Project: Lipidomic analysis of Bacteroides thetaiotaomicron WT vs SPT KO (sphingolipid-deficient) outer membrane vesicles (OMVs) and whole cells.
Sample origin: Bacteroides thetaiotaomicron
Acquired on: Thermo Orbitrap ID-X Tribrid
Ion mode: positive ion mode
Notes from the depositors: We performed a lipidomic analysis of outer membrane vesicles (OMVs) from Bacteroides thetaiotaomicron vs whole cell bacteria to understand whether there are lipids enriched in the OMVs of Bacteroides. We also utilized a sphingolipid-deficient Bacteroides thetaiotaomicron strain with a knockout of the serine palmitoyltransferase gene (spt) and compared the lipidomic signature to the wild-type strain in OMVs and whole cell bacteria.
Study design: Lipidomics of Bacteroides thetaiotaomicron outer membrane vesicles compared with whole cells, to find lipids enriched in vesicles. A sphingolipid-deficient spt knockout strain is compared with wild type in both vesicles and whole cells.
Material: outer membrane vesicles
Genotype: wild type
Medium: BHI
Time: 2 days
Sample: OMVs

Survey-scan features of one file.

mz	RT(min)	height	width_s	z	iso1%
723.408	5.64	7.7e4	3	1	46
955.598	5.64	7.7e4	3	1	57
1191.832	5.64	6.4e4	2	1	89
1227.803	5.64	6.1e4	2	1	58
785.378	5.64	5.3e4	4	1	36
731.406	5.64	5.2e4	3	-	-
720.365	5.64	5.1e4	3	-	-
439.168	5.64	3.1e5	4	1	20
425.153	5.64	2.8e5	4	1	21
753.362	5.64	1.0e5	3	1	33
759.379	5.64	7.1e4	4	1	41
1145.340	5.64	5.6e4	2	-	-
459.201	5.64	5.0e4	4	-	-
791.467	5.65	1.7e5	2	1	60
587.249	5.65	1.6e5	2	1	29
769.485	5.65	1.5e5	2	1	49
513.253	5.65	1.1e5	2	-	-
251.047	5.65	9.6e4	2	-	-
598.489	5.65	8.9e4	3	1	35
535.235	5.65	7.5e4	2	-	-
595.247	5.65	6.6e4	3	1	34
853.437	5.65	6.5e4	2	1	54
807.334	5.65	6.5e4	4	1	34
432.173	5.65	6.3e4	5	-	-
797.484	5.65	5.7e4	2	-	-
859.454	5.65	5.4e4	2	1	70
520.355	5.65	5.2e4	2	-	-
575.143	5.65	4.8e4	6	-	-
993.551	5.66	3.2e5	2	1	66
506.339	5.66	2.0e5	2	1	34
1423.878	5.66	1.6e5	2	1	108
573.265	5.66	1.0e5	3	1	33
521.171	5.66	9.9e4	5	1	33
554.463	5.66	9.5e4	3	-	-
1029.622	5.66	8.5e4	2	1	67
1446.863	5.66	6.8e4	2	-	-
457.179	5.66	5.8e4	5	-	-
597.099	5.66	5.8e4	4	-	-
380.172	5.66	5.0e4	4	-	-
581.232	5.66	1.2e5	3	1	33
328.321	5.66	9.7e4	3	1	24
577.297	5.66	7.6e4	3	1	35
510.436	5.67	1.0e5	3	1	24
535.128	5.67	9.8e4	6	1	23
611.114	5.67	9.2e4	4	1	21
404.301	5.67	7.0e4	3	-	-
649.219	5.67	5.0e4	3	-	-
409.256	5.68	1.4e5	2	1	25
369.348	5.68	1.2e5	2	1	22
637.482	5.68	6.7e4	7	-	-
466.410	5.68	5.9e4	3	1	36
784.578	5.68	5.1e4	3	1	32
250.178	5.70	3.0e5	3	1	15
362.303	5.70	2.2e5	3	1	22
266.173	5.70	2.1e5	3	1	13
424.283	5.70	1.6e5	2	1	22
244.191	5.70	1.5e5	3	1	13
444.380	5.70	1.3e5	2	1	28
242.211	5.70	1.2e5	2	1	13
793.628	5.70	1.2e5	2	1	52
243.195	5.70	9.9e4	3	1	13
740.552	5.70	6.3e4	3	1	50
211.169	5.70	5.1e4	3	-	-
221.175	5.70	4.8e4	3	-	-
636.479	5.70	1.9e5	8	2	71
696.526	5.70	7.7e4	3	1	38
672.490	5.71	5.1e4	7	2	51
652.500	5.72	9.1e4	3	1	46
306.277	5.72	9.8e4	3	1	23
608.473	5.72	7.2e4	3	1	37
425.324	5.73	1.0e5	3	1	29
334.309	5.73	5.2e4	5	-	-
406.329	5.74	1.3e5	3	1	24
338.342	5.74	1.2e5	3	1	25
425.215	5.74	6.2e4	14	-	-
356.292	5.74	5.3e4	3	-	-
297.046	5.75	6.2e4	3	-	-
297.082	5.76	7.7e4	2	-	-
755.532	5.76	5.7e4	3	2	66
733.518	5.77	8.8e4	4	2	74
711.506	5.78	1.4e5	3	2	70
689.492	5.79	2.0e5	3	2	59
381.298	5.79	1.8e5	3	1	21
406.896	5.79	1.1e5	14	-	-
484.856	5.79	6.0e4	12	-	-
458.421	5.79	5.0e4	3	-	-
667.479	5.80	2.4e5	3	2	71
420.912	5.80	8.0e4	14	-	-
645.466	5.81	3.2e5	3	2	64
474.884	5.81	7.7e4	14	-	-
623.453	5.82	3.2e5	3	2	59
601.440	5.83	3.4e5	3	2	62
482.882	5.83	1.2e5	14	-	-
428.852	5.83	5.4e4	12	-	-
962.735	5.83	5.3e4	7	-	-
579.427	5.84	3.0e5	3	2	66
309.279	5.85	7.5e4	3	-	-
557.414	5.85	3.2e5	3	2	53
535.401	5.87	2.6e5	3	2	60
371.101	5.87	1.0e5	3	1	18
554.176	5.87	7.5e4	3	1	37
442.868	5.87	6.9e4	13	-	-
1052.767	5.87	5.7e4	3	1	73
355.070	5.87	4.9e4	3	-	-
513.387	5.87	2.2e5	3	2	51
1008.741	5.87	5.3e4	3	1	92
491.374	5.89	1.4e5	3	2	62
964.714	5.89	6.5e4	3	1	62
332.292	5.89	3.0e5	2	1	21
920.688	5.90	8.7e4	3	1	55
469.361	5.90	8.6e4	3	2	54
666.503	5.90	5.8e4	8	-	-
359.316	5.91	2.7e5	3	1	26
397.272	5.91	9.6e4	3	1	35
739.606	5.91	7.3e4	2	1	47
665.500	5.91	1.9e5	8	2	66
535.187	5.91	1.0e5	4	1	22
876.662	5.91	7.7e4	3	1	70
481.156	5.91	6.2e4	4	1	22
391.213	5.92	2.6e5	3	1	19
445.185	5.92	2.3e5	4	1	21
521.171	5.92	2.2e5	4	1	21
439.168	5.92	1.9e5	4	1	17
453.184	5.92	1.9e5	3	1	24
369.231	5.92	1.8e5	4	1	20
579.466	5.92	1.4e5	2	1	39
832.636	5.92	1.1e5	3	1	38
563.159	5.92	1.0e5	4	1	28
669.436	5.92	9.8e4	3	1	38
663.419	5.92	9.4e4	2	1	46
625.130	5.92	9.3e4	5	1	26
731.406	5.92	9.3e4	2	1	44
355.216	5.92	8.4e4	3	1	18
527.188	5.92	7.8e4	5	1	27
745.422	5.92	7.2e4	3	1	39
737.423	5.92	6.0e4	2	1	38
513.274	5.92	5.8e4	2	-	-
773.395	5.92	5.6e4	3	1	45
677.434	5.92	5.2e4	3	1	31
491.292	5.93	2.7e5	3	1	29
341.236	5.93	2.2e5	3	1	17
459.201	5.93	1.8e5	4	1	29
507.155	5.93	1.4e5	5	1	23
601.448	5.93	1.4e5	2	1	34
327.221	5.93	1.1e5	4	1	20
513.172	5.93	1.0e5	4	1	24
368.247	5.93	9.7e4	3	1	26
549.144	5.93	9.2e4	5	1	22
557.142	5.93	8.9e4	4	1	22
315.227	5.93	7.6e4	2	-	-
611.114	5.93	6.9e4	5	1	27
543.127	5.93	6.3e4	4	1	29
467.199	5.93	5.5e4	3	-	-
631.147	5.93	4.8e4	5	1	28
788.610	5.93	1.3e5	2	1	37
693.117	5.93	6.7e4	6	1	21
639.145	5.93	6.2e4	4	1	25
343.210	5.95	1.3e5	14	-	-
744.584	5.95	1.3e5	3	1	41
295.173	5.96	4.9e4	3	-	-
700.557	5.97	1.1e5	3	1	47
463.268	5.97	5.8e4	2	-	-
656.531	5.97	1.1e5	3	1	41
612.505	5.99	1.0e5	3	1	33
351.287	6.00	1.6e5	2	1	24
568.478	6.00	9.5e4	3	1	29
454.867	6.01	1.4e5	53	-	-
524.452	6.01	6.5e4	3	1	41
594.413	6.01	9.0e4	3	1	36
371.292	6.02	2.4e5	3	1	23
403.213	6.02	5.0e4	16	-	-
460.868	6.02	4.8e4	24	-	-
480.426	6.03	5.1e4	3	1	34
519.405	6.04	7.8e4	7	2	64
1020.777	6.06	6.5e4	7	1	52
408.381	6.08	1.1e5	3	1	25
386.399	6.08	8.5e4	3	1	25
420.912	6.08	8.4e4	24	-	-
782.435	6.08	4.9e4	3	1	48
429.240	6.09	1.2e5	3	1	27
803.544	6.09	7.5e4	2	1	58
279.159	6.09	1.2e5	3	1	20
319.300	6.11	1.2e5	3	1	29
409.293	6.11	1.1e5	4	1	22
377.248	6.11	9.1e4	3	1	23
550.870	6.11	4.8e4	24	-	-
399.230	6.12	2.3e5	3	1	28
694.521	6.13	1.6e5	8	2	78
643.489	6.13	6.9e4	3	1	42
479.211	6.16	6.5e4	15	-	-
259.190	6.19	5.5e4	3	-	-
637.306	6.21	3.4e5	3	1	35
761.485	6.21	1.6e5	3	1	45
766.440	6.21	1.2e5	3	1	52
695.359	6.21	9.7e4	3	1	33
351.287	6.21	8.5e4	3	1	28
504.838	6.21	5.1e4	24	-	-
782.414	6.21	4.9e4	3	1	50
428.852	6.22	6.5e4	24	-	-
478.368	6.23	2.3e5	3	1	46
483.323	6.23	8.7e4	3	1	39
461.255	6.25	3.2e5	14	1	23
536.854	6.25	5.0e4	24	-	-
456.299	6.26	5.8e4	12	-	-
548.928	6.27	8.5e4	6	-	-
442.868	6.27	8.2e4	24	-	-
488.899	6.27	7.1e4	23	-	-
1078.819	6.28	6.6e4	7	1	58
450.873	6.29	8.8e4	53	-	-
548.426	6.29	1.2e5	7	1	27
470.840	6.29	4.9e4	23	-	-
723.542	6.31	1.3e5	8	2	84
427.282	6.32	2.4e5	12	1	27
456.864	6.33	7.0e4	53	-	-
405.229	6.34	2.6e5	3	1	21
355.252	6.34	1.8e5	3	1	20
535.187	6.34	1.8e5	3	1	26
453.184	6.34	1.6e5	4	1	23
405.300	6.34	1.5e5	10	1	24
521.171	6.34	1.4e5	3	1	25
629.479	6.34	1.3e5	2	1	34
341.236	6.34	1.0e5	3	-	-
577.175	6.34	9.8e4	4	1	25
563.159	6.34	9.2e4	4	1	29
639.145	6.34	8.7e4	4	1	30
495.172	6.34	6.3e4	3	1	33
721.148	6.34	5.5e4	3	-	-
645.162	6.34	5.0e4	4	-	-
459.201	6.35	2.1e5	4	1	23
467.199	6.35	1.8e5	3	1	22
383.247	6.35	1.6e5	3	1	24
473.216	6.35	1.6e5	4	1	26
607.497	6.35	1.1e5	2	1	42
382.263	6.35	1.0e5	3	1	27
527.188	6.35	9.6e4	4	1	25
549.202	6.35	9.0e4	3	-	-
697.467	6.35	8.0e4	2	1	49
541.204	6.35	7.4e4	3	1	27
571.158	6.35	7.1e4	4	1	28
691.450	6.35	7.1e4	2	1	51
369.231	6.35	6.8e4	3	-	-
563.323	6.35	6.7e4	5	1	34
759.437	6.35	6.6e4	2	1	61
557.142	6.35	6.3e4	3	1	27
773.453	6.35	5.9e4	2	1	47
625.130	6.35	5.7e4	4	-	-
329.243	6.35	5.0e4	2	-	-
653.161	6.35	4.9e4	4	-	-
745.490	6.35	1.1e5	2	1	57
432.332	6.35	1.1e5	3	-	-
707.133	6.35	6.6e4	4	1	33
801.426	6.35	5.0e4	2	1	42
437.287	6.36	1.9e5	3	1	25
750.445	6.36	1.0e5	3	1	38
657.505	6.37	7.2e4	7	1	59
422.397	6.39	8.3e4	3	1	25
400.415	6.39	5.9e4	2	-	-
769.547	6.39	5.7e4	3	2	77
747.535	6.41	7.7e4	3	2	100
312.326	6.43	2.6e5	3	1	22
725.521	6.43	1.3e5	3	2	67
334.308	6.43	9.1e4	3	1	24
703.508	6.43	1.7e5	3	2	69
352.925	6.43	1.1e5	106	-	-
681.495	6.45	2.1e5	3	2	65
659.482	6.46	2.3e5	3	2	84
678.471	6.47	2.1e5	3	1	39
452.870	6.47	2.0e5	53	-	-
439.282	6.47	1.4e5	9	-	-
637.469	6.47	2.8e5	3	2	72
482.882	6.47	1.3e5	81	-	-
615.456	6.49	3.0e5	3	2	70
431.244	6.49	1.6e5	15	-	-
425.410	6.49	1.2e5	3	1	35
417.300	6.49	5.8e4	8	-	-
440.285	6.49	5.4e4	5	-	-
1136.861	6.49	5.1e4	8	1	57
355.070	6.49	5.0e4	3	-	-
593.442	6.50	2.9e5	3	2	65
577.448	6.51	1.4e5	7	2	72
838.498	6.51	1.4e5	3	1	55
571.429	6.51	3.1e5	3	2	56
752.563	6.52	1.0e5	8	2	66
549.416	6.53	2.9e5	3	2	56
1080.798	6.53	5.1e4	3	1	62
527.403	6.54	2.1e5	3	2	67
488.899	6.54	6.8e4	64	-	-
905.805	6.54	6.2e4	2	1	56
470.840	6.54	6.0e4	68	-	-
428.911	6.54	5.2e4	23	-	-
377.302	6.55	2.0e5	3	1	31
1036.772	6.55	7.5e4	2	1	58
414.895	6.55	1.6e5	105	-	-
406.896	6.55	1.5e5	80	-	-
454.851	6.55	1.2e5	81	-	-
302.938	6.55	1.2e5	81	-	-
282.279	6.55	1.1e5	3	1	30
420.912	6.55	1.0e5	64	-	-
496.898	6.55	6.2e4	49	-	-
456.883	6.55	6.1e4	61	-	-
518.854	6.55	6.1e4	63	-	-
550.870	6.55	6.0e4	12	-	-
324.952	6.55	5.6e4	122	-	-
485.857	6.55	5.5e4	69	-	-
496.839	6.55	5.1e4	2	-	-
376.298	6.56	2.9e5	3	-	-
505.390	6.56	1.9e5	3	2	51
468.867	6.56	1.7e5	81	-	-
422.294	6.56	1.1e5	2	1	19
436.310	6.56	9.8e4	2	1	24
474.884	6.56	9.6e4	78	-	-
948.719	6.56	9.3e4	3	1	59
296.295	6.56	9.1e4	2	-	-
268.264	6.56	9.1e4	2	-	-
992.746	6.56	9.0e4	3	1	52
254.248	6.56	7.9e4	2	-	-
490.282	6.56	6.4e4	2	-	-
240.232	6.56	5.0e4	2	-	-
507.345	6.56	2.1e5	3	1	40
483.377	6.56	1.3e5	3	2	58
701.619	6.56	8.3e4	3	1	36
467.244	6.56	6.5e4	3	-	-
467.352	6.56	6.4e4	3	-	-
844.679	6.56	5.0e4	2	-	-
461.364	6.58	6.9e4	3	2	54
904.694	6.58	9.0e4	4	1	64
860.667	6.60	1.2e5	3	1	41
712.414	6.60	2.3e5	3	1	41
729.404	6.60	1.1e5	3	1	37
382.679	6.60	8.0e4	3	2	24
706.397	6.61	1.4e5	3	1	35
816.641	6.61	1.2e5	3	1	51
680.486	6.61	1.0e5	6	-	-
774.384	6.61	8.1e4	3	1	30
720.412	6.61	5.5e4	3	-	-
330.699	6.62	8.6e4	2	-	-
772.615	6.62	1.3e5	3	1	51
728.589	6.64	1.1e5	3	1	42
833.543	6.66	5.1e4	3	1	37
684.562	6.66	1.1e5	3	1	40
544.853	6.66	5.7e4	45	-	-
781.584	6.67	6.3e4	8	-	-
640.536	6.68	1.0e5	3	1	38
441.312	6.68	6.6e4	13	1	40
628.195	6.68	1.3e5	3	1	53
419.299	6.68	7.2e4	7	-	-
436.413	6.69	1.0e5	3	1	42
517.284	6.69	4.9e4	10	-	-
414.431	6.70	1.2e5	3	1	36
346.908	6.70	1.0e5	123	-	-
444.307	6.70	8.4e4	13	-	-
596.510	6.70	8.2e4	3	1	30
782.085	6.70	6.5e4	4	2	68
422.325	6.70	5.7e4	12	-	-
379.318	6.70	4.9e4	2	-	-
477.369	6.71	3.0e5	13	1	32
606.468	6.71	1.6e5	8	2	75
552.484	6.71	6.3e4	3	1	29
450.358	6.71	5.9e4	11	-	-
671.521	6.72	1.1e5	3	1	54
467.410	6.72	7.3e4	6	1	30
875.580	6.72	8.9e4	9	1	55
503.268	6.72	6.5e4	11	-	-
692.486	6.72	6.1e4	9	-	-
621.311	6.74	3.4e5	3	1	37
643.292	6.74	2.3e5	3	1	31
638.337	6.74	2.0e5	3	1	38
1061.601	6.74	1.2e5	3	1	64
484.856	6.74	7.3e4	80	-	-
507.344	6.76	7.7e4	3	1	44
475.270	6.76	4.8e4	21	-	-
654.416	6.77	7.5e4	3	1	39
324.893	6.78	1.4e5	97	-	-
560.504	6.78	7.7e4	3	1	30
478.839	6.79	6.8e4	63	-	-
419.300	6.79	5.8e4	4	-	-
399.347	6.82	6.7e4	7	1	28
489.313	6.83	2.0e5	3	1	32
352.357	6.89	5.4e4	2	-	-
694.502	6.89	1.6e5	6	1	42
635.489	6.90	1.5e5	8	2	72
491.384	6.91	5.8e4	7	-	-
471.287	6.91	1.1e5	11	-	-
413.266	6.92	2.5e5	3	1	30
803.544	6.92	1.1e5	2	1	61
552.843	6.92	5.4e4	62	-	-
685.536	6.93	1.0e5	3	1	37
887.638	6.93	7.1e4	9	1	50
758.482	6.95	3.1e5	3	1	38
779.402	6.95	1.3e5	4	1	35
741.455	6.95	3.4e5	4	1	40
763.437	6.95	1.1e5	4	1	43
616.479	6.96	7.2e4	6	1	33
576.324	6.97	5.5e4	15	-	-
536.854	7.01	6.6e4	50	-	-
666.434	7.01	6.8e4	4	1	42
316.953	7.01	5.0e4	53	-	-
838.498	7.03	1.8e5	2	1	49
833.543	7.03	1.1e5	3	1	60
577.444	7.05	8.8e4	4	1	28
